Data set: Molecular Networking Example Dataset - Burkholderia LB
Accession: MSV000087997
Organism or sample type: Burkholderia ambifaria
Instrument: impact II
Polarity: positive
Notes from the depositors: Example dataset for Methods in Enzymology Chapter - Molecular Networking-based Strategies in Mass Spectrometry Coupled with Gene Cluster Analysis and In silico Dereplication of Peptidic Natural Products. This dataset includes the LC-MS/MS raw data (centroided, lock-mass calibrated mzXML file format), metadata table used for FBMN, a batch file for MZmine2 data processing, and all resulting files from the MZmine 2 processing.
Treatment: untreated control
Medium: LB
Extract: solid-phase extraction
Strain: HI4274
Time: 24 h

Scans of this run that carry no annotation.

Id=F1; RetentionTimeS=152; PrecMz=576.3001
ProductMz | rel_int
70.065 | 29
110.071 | 13
155.092 | 7
183.149 | 7
211.144 | 4
217.119 | 48
226.119 | 9
235.119 | 14
245.127 | 12
249.098 | 3
266.125 | 18
314.171 | 36
331.162 | 15
363.177 | 14
428.214 | 22
576.298 | 100
$$$$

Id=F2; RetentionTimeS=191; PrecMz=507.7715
ProductMz | rel_int
70.065 | 48
86.096 | 5
110.071 | 21
126.055 | 5
155.092 | 11
191.081 | 6
199.107 | 5
208.108 | 6
217.118 | 79
235.119 | 7
237.117 | 8
249.098 | 5
266.125 | 25
314.170 | 100
345.167 | 13
363.177 | 20
399.716 | 9
446.214 | 5
474.210 | 15
491.237 | 6
498.766 | 22
507.771 | 72
$$$$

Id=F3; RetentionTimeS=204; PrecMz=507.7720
ProductMz | rel_int
70.065 | 49
86.096 | 5
110.071 | 18
155.093 | 11
191.082 | 6
208.108 | 7
217.118 | 74
229.154 | 3
237.116 | 8
249.098 | 5
266.125 | 19
296.158 | 4
314.171 | 100
328.140 | 4
346.150 | 11
363.178 | 17
399.715 | 10
446.214 | 5
474.209 | 12
476.261 | 3
498.766 | 21
507.771 | 71
$$$$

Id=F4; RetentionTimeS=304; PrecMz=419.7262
ProductMz | rel_int
70.065 | 44
86.096 | 3
120.080 | 4
127.086 | 5
155.081 | 24
183.149 | 11
213.087 | 9
217.133 | 14
224.139 | 1
230.113 | 100
231.116 | 10
240.171 | 4
245.128 | 9
252.134 | 4
302.151 | 1
337.222 | 8
353.699 | 1
365.218 | 15
399.202 | 3
419.726 | 1
$$$$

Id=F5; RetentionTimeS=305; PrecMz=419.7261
ProductMz | rel_int
70.065 | 46
86.096 | 2
120.081 | 4
127.087 | 5
133.061 | 5
138.128 | 2
155.081 | 25
183.149 | 13
184.153 | 1
213.087 | 9
217.134 | 17
230.113 | 100
231.116 | 10
240.170 | 4
245.128 | 11
252.134 | 5
302.150 | 1
337.224 | 8
365.218 | 15
399.203 | 4
$$$$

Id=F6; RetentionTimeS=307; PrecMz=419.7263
ProductMz | rel_int
70.065 | 45
86.096 | 2
120.081 | 3
127.086 | 5
133.061 | 5
155.081 | 24
183.149 | 12
213.087 | 9
217.133 | 16
230.113 | 100
231.117 | 10
240.171 | 4
245.129 | 10
252.134 | 5
302.150 | 1
337.224 | 8
365.218 | 16
399.203 | 4
$$$$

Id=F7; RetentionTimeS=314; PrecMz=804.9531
ProductMz | rel_int
70.065 | 2
155.082 | 12
200.139 | 1
215.138 | 2
229.155 | 90
230.158 | 11
245.128 | 2
274.155 | 3
284.140 | 2
302.150 | 9
308.198 | 5
325.188 | 2
376.223 | 7
399.203 | 3
409.245 | 3
530.297 | 100
537.304 | 2
620.341 | 1
638.350 | 4
$$$$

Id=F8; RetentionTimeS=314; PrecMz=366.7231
ProductMz | rel_int
70.065 | 33
116.071 | 100
223.156 | 5
294.156 | 16
$$$$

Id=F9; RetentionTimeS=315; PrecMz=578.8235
ProductMz | rel_int
70.065 | 17
120.081 | 5
127.086 | 12
155.081 | 30
183.149 | 3
217.134 | 10
229.155 | 100
245.128 | 7
252.135 | 2
286.176 | 14
302.150 | 5
337.226 | 2
383.229 | 22
530.298 | 47
$$$$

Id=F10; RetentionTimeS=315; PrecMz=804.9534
ProductMz | rel_int
70.065 | 3
155.081 | 12
200.139 | 2
215.139 | 2
229.155 | 91
230.158 | 11
245.128 | 2
274.155 | 2
302.150 | 9
308.197 | 5
325.188 | 2
376.223 | 7
399.203 | 3
409.244 | 3
527.283 | 1
530.297 | 100
537.305 | 2
620.342 | 1
638.350 | 4
$$$$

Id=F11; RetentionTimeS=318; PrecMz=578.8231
ProductMz | rel_int
70.065 | 16
127.086 | 13
155.081 | 30
183.149 | 5
217.134 | 10
229.155 | 100
233.129 | 1
245.129 | 6
270.145 | 2
286.177 | 15
302.150 | 5
337.225 | 3
376.224 | 3
383.230 | 23
530.297 | 42
$$$$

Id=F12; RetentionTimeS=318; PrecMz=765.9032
ProductMz | rel_int
120.081 | 4
155.081 | 17
183.149 | 3
229.155 | 100
230.158 | 12
244.129 | 4
261.123 | 3
275.187 | 3
302.150 | 9
337.223 | 8
365.218 | 8
376.223 | 6
399.204 | 3
408.193 | 1
440.250 | 2
493.240 | 2
512.287 | 1
530.298 | 87
594.325 | 7
744.408 | 1
$$$$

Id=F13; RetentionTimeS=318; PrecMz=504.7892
ProductMz | rel_int
70.065 | 23
86.097 | 4
115.086 | 3
133.060 | 4
197.129 | 6
226.119 | 12
230.114 | 100
325.188 | 3
339.205 | 5
504.791 | 5
$$$$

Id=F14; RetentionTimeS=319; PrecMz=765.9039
ProductMz | rel_int
120.081 | 4
127.086 | 4
155.081 | 15
183.150 | 3
229.155 | 100
230.158 | 12
233.129 | 3
245.129 | 3
261.124 | 3
274.155 | 3
302.150 | 10
337.224 | 8
365.219 | 10
376.223 | 6
399.203 | 3
408.193 | 1
440.251 | 2
512.288 | 2
530.298 | 89
539.319 | 1
594.326 | 8
$$$$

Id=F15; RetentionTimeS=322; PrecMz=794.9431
ProductMz | rel_int
120.081 | 3
155.082 | 12
229.155 | 100
274.156 | 3
284.140 | 2
302.151 | 8
376.223 | 7
399.203 | 3
530.298 | 66
792.420 | 1
$$$$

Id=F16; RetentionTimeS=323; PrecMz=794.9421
ProductMz | rel_int
155.081 | 12
229.155 | 100
274.155 | 2
302.150 | 9
376.223 | 7
399.205 | 3
530.298 | 67
792.418 | 1
$$$$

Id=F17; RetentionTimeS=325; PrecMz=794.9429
ProductMz | rel_int
155.081 | 11
229.155 | 100
245.128 | 2
274.155 | 2
302.151 | 9
376.223 | 7
399.203 | 3
530.298 | 71
792.419 | 2
$$$$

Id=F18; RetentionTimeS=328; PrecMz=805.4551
ProductMz | rel_int
70.065 | 4
155.082 | 14
200.140 | 2
215.139 | 3
229.155 | 100
274.155 | 3
302.150 | 9
308.198 | 3
376.223 | 5
409.243 | 3
530.297 | 88
$$$$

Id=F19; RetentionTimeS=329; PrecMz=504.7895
ProductMz | rel_int
70.065 | 21
72.081 | 4
86.096 | 3
101.071 | 4
115.087 | 2
133.061 | 4
169.133 | 2
197.128 | 4
213.087 | 8
214.155 | 1
226.119 | 14
230.113 | 100
243.134 | 2
325.187 | 3
329.182 | 3
339.203 | 5
371.194 | 1
438.273 | 2
439.269 | 1
468.245 | 5
504.789 | 4
$$$$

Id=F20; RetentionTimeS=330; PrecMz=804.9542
ProductMz | rel_int
70.065 | 4
155.082 | 12
215.140 | 2
229.155 | 100
302.150 | 9
308.196 | 4
376.224 | 6
399.204 | 3
530.298 | 88
638.351 | 3
$$$$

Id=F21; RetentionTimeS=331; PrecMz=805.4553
ProductMz | rel_int
70.065 | 4
155.082 | 14
183.149 | 2
215.141 | 3
229.155 | 100
230.157 | 12
245.128 | 2
274.155 | 2
302.151 | 10
308.197 | 4
325.188 | 2
376.224 | 7
409.248 | 3
530.298 | 87
$$$$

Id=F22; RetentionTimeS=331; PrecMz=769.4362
ProductMz | rel_int
70.065 | 6
120.081 | 3
155.081 | 17
183.149 | 2
217.134 | 3
229.154 | 100
230.158 | 21
231.159 | 2
252.136 | 2
274.156 | 3
302.150 | 8
337.224 | 5
365.218 | 5
376.224 | 5
399.203 | 4
530.297 | 63
567.312 | 2
594.325 | 4
$$$$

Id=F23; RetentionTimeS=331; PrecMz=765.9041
ProductMz | rel_int
70.065 | 5
120.081 | 4
127.087 | 5
155.082 | 17
183.149 | 3
217.133 | 2
229.155 | 100
230.158 | 11
233.127 | 2
245.128 | 2
261.124 | 3
274.156 | 2
284.140 | 3
302.150 | 10
337.223 | 8
365.218 | 10
376.223 | 6
399.203 | 4
484.293 | 1
512.287 | 1
530.298 | 77
594.325 | 7
$$$$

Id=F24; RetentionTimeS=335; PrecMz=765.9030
ProductMz | rel_int
70.065 | 5
127.086 | 6
155.082 | 16
183.150 | 3
217.133 | 4
229.155 | 100
230.158 | 11
233.130 | 3
244.165 | 3
261.124 | 3
302.150 | 9
337.224 | 8
365.219 | 9
376.224 | 5
399.202 | 3
456.285 | 1
530.297 | 85
594.324 | 8
741.396 | 1
763.914 | 1
$$$$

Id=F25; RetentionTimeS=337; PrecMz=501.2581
ProductMz | rel_int
70.065 | 33
86.096 | 2
120.080 | 4
155.081 | 11
183.148 | 8
204.137 | 2
213.086 | 9
217.133 | 4
230.113 | 100
233.128 | 5
240.170 | 3
245.128 | 5
252.134 | 4
261.122 | 4
301.190 | 2
337.223 | 4
365.218 | 2
387.202 | 1
408.192 | 2
435.231 | 1
501.257 | 4
$$$$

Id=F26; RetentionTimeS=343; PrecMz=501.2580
ProductMz | rel_int
70.065 | 28
120.080 | 4
133.060 | 4
136.075 | 5
155.081 | 11
183.149 | 8
204.138 | 2
213.086 | 9
217.133 | 4
230.113 | 100
231.116 | 11
233.128 | 5
240.171 | 3
245.128 | 4
252.134 | 4
261.123 | 5
301.191 | 2
337.223 | 5
365.218 | 2
408.191 | 2
435.231 | 2
501.257 | 6
$$$$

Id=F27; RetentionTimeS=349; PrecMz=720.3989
ProductMz | rel_int
70.065 | 12
183.149 | 4
215.138 | 31
226.119 | 9
340.163 | 13
453.247 | 10
720.395 | 100
$$$$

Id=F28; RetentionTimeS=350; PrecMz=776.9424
ProductMz | rel_int
70.064 | 6
211.144 | 32
229.155 | 79
230.157 | 10
244.129 | 4
324.228 | 17
337.223 | 10
365.218 | 12
552.375 | 100
594.324 | 9
$$$$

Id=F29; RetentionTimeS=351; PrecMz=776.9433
ProductMz | rel_int
86.096 | 6
211.144 | 27
229.154 | 81
244.129 | 4
324.228 | 13
337.223 | 8
365.219 | 11
552.374 | 100
594.323 | 10
$$$$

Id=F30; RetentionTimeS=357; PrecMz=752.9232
ProductMz | rel_int
70.065 | 10
173.128 | 5
215.139 | 100
226.119 | 18
230.113 | 6
296.197 | 5
308.196 | 5
316.187 | 14
340.161 | 34
357.187 | 4
360.192 | 15
409.243 | 6
425.250 | 10
453.245 | 23
522.267 | 4
537.303 | 5
540.276 | 5
545.293 | 6
635.352 | 5
638.350 | 10
653.360 | 71
752.921 | 46
$$$$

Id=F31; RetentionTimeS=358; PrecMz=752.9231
ProductMz | rel_int
70.065 | 9
173.129 | 5
215.139 | 100
226.119 | 17
230.114 | 5
296.197 | 5
308.197 | 5
316.187 | 15
340.162 | 33
357.189 | 5
360.191 | 16
391.234 | 3
409.244 | 5
425.251 | 9
453.245 | 22
522.266 | 4
537.304 | 6
540.279 | 5
545.294 | 7
638.351 | 12
653.362 | 67
752.922 | 50
$$$$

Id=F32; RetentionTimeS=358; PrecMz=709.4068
ProductMz | rel_int
70.065 | 12
101.071 | 4
169.098 | 3
183.150 | 3
199.108 | 3
211.143 | 4
215.139 | 100
230.113 | 5
261.123 | 3
316.187 | 11
332.196 | 6
340.162 | 6
392.183 | 5
409.244 | 3
453.246 | 12
538.335 | 4
566.331 | 34
602.339 | 3
638.351 | 3
700.901 | 5
707.342 | 5
709.406 | 30
$$$$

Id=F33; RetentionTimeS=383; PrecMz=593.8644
ProductMz | rel_int
70.065 | 15
86.096 | 3
101.071 | 1
116.071 | 5
130.050 | 3
147.077 | 16
169.134 | 4
186.124 | 8
214.118 | 5
226.119 | 10
244.129 | 100
325.188 | 11
438.272 | 5
486.778 | 3
593.862 | 18
$$$$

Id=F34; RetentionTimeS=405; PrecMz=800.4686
ProductMz | rel_int
70.065 | 11
110.071 | 16
183.149 | 25
211.144 | 25
221.102 | 17
229.154 | 76
230.157 | 8
244.129 | 28
249.098 | 47
279.143 | 3
326.206 | 4
334.186 | 17
362.182 | 100
376.196 | 6
447.271 | 7
459.235 | 8
475.266 | 13
572.316 | 4
800.464 | 81
$$$$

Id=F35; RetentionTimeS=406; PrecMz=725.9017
ProductMz | rel_int
70.065 | 16
197.127 | 7
229.154 | 9
245.112 | 100
373.171 | 4
583.322 | 9
624.370 | 24
$$$$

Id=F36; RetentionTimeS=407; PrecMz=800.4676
ProductMz | rel_int
70.065 | 12
110.071 | 17
147.076 | 4
183.149 | 21
211.143 | 22
221.103 | 9
229.155 | 57
230.158 | 8
244.130 | 25
249.098 | 37
334.187 | 16
362.182 | 100
447.274 | 8
475.269 | 15
800.466 | 97
$$$$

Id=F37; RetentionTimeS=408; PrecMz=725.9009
ProductMz | rel_int
70.065 | 18
147.077 | 4
169.132 | 4
197.128 | 8
215.139 | 6
229.154 | 11
245.113 | 100
395.265 | 5
455.265 | 6
583.323 | 8
624.371 | 28
725.899 | 32
$$$$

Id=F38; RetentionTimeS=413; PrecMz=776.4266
ProductMz | rel_int
70.065 | 11
197.128 | 7
211.144 | 9
230.113 | 17
245.114 | 100
331.162 | 10
344.182 | 10
365.221 | 7
395.266 | 5
455.266 | 6
530.299 | 10
583.324 | 15
624.371 | 6
725.419 | 33
776.424 | 48
$$$$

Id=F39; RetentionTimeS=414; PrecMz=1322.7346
ProductMz | rel_int
298.178 | 2
373.169 | 1
397.244 | 6
455.266 | 2
468.316 | 2
496.313 | 14
583.324 | 6
827.428 | 30
950.569 | 2
1078.627 | 5
1322.735 | 100
$$$$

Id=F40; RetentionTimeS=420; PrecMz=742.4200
ProductMz | rel_int
70.065 | 29
116.069 | 12
169.133 | 7
211.143 | 13
215.139 | 3
229.154 | 7
233.128 | 100
261.123 | 57
372.191 | 11
376.186 | 53
469.243 | 8
632.306 | 29
742.416 | 48
$$$$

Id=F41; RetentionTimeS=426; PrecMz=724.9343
ProductMz | rel_int
70.065 | 11
110.071 | 11
183.149 | 19
197.129 | 5
211.144 | 26
229.155 | 20
245.114 | 9
340.161 | 11
445.254 | 5
453.247 | 9
722.396 | 27
724.934 | 100
$$$$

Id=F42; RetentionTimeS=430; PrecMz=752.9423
ProductMz | rel_int
70.065 | 5
126.054 | 2
195.112 | 3
211.144 | 3
229.154 | 4
263.139 | 28
326.206 | 2
360.191 | 100
459.259 | 4
752.940 | 19
$$$$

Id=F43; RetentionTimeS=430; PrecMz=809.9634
ProductMz | rel_int
70.065 | 3
126.054 | 1
200.139 | 4
228.134 | 3
263.139 | 20
301.249 | 4
360.191 | 100
459.261 | 4
$$$$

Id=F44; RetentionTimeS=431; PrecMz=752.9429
ProductMz | rel_int
70.065 | 5
126.055 | 2
211.144 | 3
229.154 | 2
263.139 | 26
308.196 | 2
360.192 | 100
459.261 | 4
$$$$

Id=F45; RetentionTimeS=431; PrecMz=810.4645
ProductMz | rel_int
70.065 | 3
195.113 | 2
200.139 | 3
228.135 | 3
263.139 | 20
301.248 | 3
308.196 | 2
360.191 | 100
459.262 | 4
638.351 | 2
$$$$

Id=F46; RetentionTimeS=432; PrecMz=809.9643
ProductMz | rel_int
70.065 | 3
195.112 | 2
200.139 | 4
228.135 | 2
263.138 | 18
301.247 | 3
308.196 | 2
360.191 | 100
459.259 | 4
638.350 | 2
$$$$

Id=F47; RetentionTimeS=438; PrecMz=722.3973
ProductMz | rel_int
70.065 | 8
171.113 | 9
199.107 | 17
211.143 | 4
227.101 | 5
229.155 | 13
296.197 | 9
298.176 | 24
344.182 | 12
369.248 | 6
397.245 | 20
496.311 | 5
722.395 | 100
$$$$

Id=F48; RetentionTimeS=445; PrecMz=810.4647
ProductMz | rel_int
70.065 | 3
195.113 | 2
200.140 | 3
228.135 | 2
263.139 | 19
308.195 | 2
360.192 | 100
459.261 | 4
638.352 | 2
$$$$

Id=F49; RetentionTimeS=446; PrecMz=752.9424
ProductMz | rel_int
70.065 | 4
126.054 | 2
195.111 | 2
211.143 | 2
263.138 | 22
308.196 | 1
360.190 | 100
409.242 | 1
459.259 | 4
638.347 | 2
751.430 | 2
752.938 | 14
$$$$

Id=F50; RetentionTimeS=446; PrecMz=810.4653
ProductMz | rel_int
70.065 | 2
200.138 | 4
228.133 | 2
263.138 | 21
308.196 | 2
360.190 | 100
459.258 | 4
575.282 | 1
638.346 | 2
$$$$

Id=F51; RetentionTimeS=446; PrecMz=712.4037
ProductMz | rel_int
70.064 | 20
147.076 | 11
212.103 | 4
229.154 | 51
244.128 | 100
344.181 | 9
383.228 | 19
712.399 | 39
$$$$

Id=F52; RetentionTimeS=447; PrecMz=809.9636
ProductMz | rel_int
70.065 | 3
126.055 | 1
200.140 | 3
263.138 | 19
308.194 | 2
360.191 | 100
409.243 | 1
459.258 | 4
638.350 | 2
$$$$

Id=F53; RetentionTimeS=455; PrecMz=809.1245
ProductMz | rel_int
70.065 | 9
101.071 | 5
169.134 | 3
197.129 | 4
215.139 | 7
230.113 | 6
245.113 | 100
342.182 | 9
360.192 | 29
455.264 | 5
566.329 | 11
583.323 | 13
799.469 | 6
803.117 | 3
807.444 | 8
809.122 | 56
$$$$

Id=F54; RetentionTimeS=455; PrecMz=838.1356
ProductMz | rel_int
70.065 | 9
101.072 | 3
197.128 | 2
229.154 | 8
245.113 | 100
342.181 | 6
355.160 | 3
583.324 | 11
653.360 | 7
827.425 | 7
836.463 | 9
$$$$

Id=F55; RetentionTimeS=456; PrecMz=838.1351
ProductMz | rel_int
70.065 | 8
101.071 | 3
148.059 | 3
197.128 | 2
226.117 | 4
229.155 | 11
245.112 | 100
342.181 | 8
355.160 | 3
453.244 | 9
472.290 | 3
583.324 | 12
653.360 | 11
838.131 | 60
$$$$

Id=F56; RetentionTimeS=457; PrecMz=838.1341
ProductMz | rel_int
70.064 | 8
101.070 | 4
173.128 | 2
201.121 | 2
229.153 | 6
245.112 | 100
296.196 | 4
342.182 | 7
355.162 | 3
453.243 | 7
455.262 | 6
472.289 | 3
583.324 | 12
653.358 | 12
827.424 | 5
838.132 | 52
$$$$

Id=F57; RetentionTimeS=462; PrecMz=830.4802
ProductMz | rel_int
70.065 | 9
227.102 | 33
229.154 | 13
344.181 | 100
424.255 | 5
733.460 | 15
$$$$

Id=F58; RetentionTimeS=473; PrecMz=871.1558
ProductMz | rel_int
70.065 | 7
101.070 | 3
199.108 | 8
227.102 | 24
229.117 | 6
230.113 | 3
296.196 | 6
326.170 | 4
340.161 | 9
344.182 | 93
453.244 | 10
455.265 | 9
472.294 | 4
583.323 | 21
653.361 | 18
843.485 | 6
865.149 | 2
871.155 | 100
$$$$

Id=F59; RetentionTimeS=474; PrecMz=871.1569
ProductMz | rel_int
70.065 | 5
101.071 | 3
199.108 | 8
227.103 | 22
229.118 | 6
296.197 | 6
340.163 | 10
342.181 | 7
344.182 | 87
357.188 | 2
395.265 | 3
425.251 | 3
453.245 | 11
455.265 | 9
472.290 | 3
537.300 | 4
583.324 | 16
653.361 | 16
843.484 | 5
871.155 | 100
$$$$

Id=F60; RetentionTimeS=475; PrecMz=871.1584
ProductMz | rel_int
70.065 | 8
101.071 | 3
199.107 | 10
227.103 | 28
229.118 | 8
296.198 | 6
340.161 | 11
342.182 | 10
344.182 | 100
357.188 | 3
395.266 | 3
453.246 | 12
455.265 | 9
472.293 | 3
540.277 | 4
583.324 | 18
635.349 | 2
638.351 | 5
653.363 | 17
842.984 | 7
871.156 | 93
$$$$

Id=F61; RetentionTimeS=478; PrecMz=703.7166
ProductMz | rel_int
70.065 | 100
86.096 | 37
183.149 | 91
699.051 | 20
$$$$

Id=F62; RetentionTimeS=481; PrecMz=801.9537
ProductMz | rel_int
70.066 | 5
263.139 | 20
360.191 | 100
696.398 | 8
799.450 | 8
$$$$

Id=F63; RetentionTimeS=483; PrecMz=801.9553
ProductMz | rel_int
70.065 | 6
197.128 | 4
263.139 | 19
308.195 | 4
360.192 | 100
696.399 | 8
799.453 | 7
$$$$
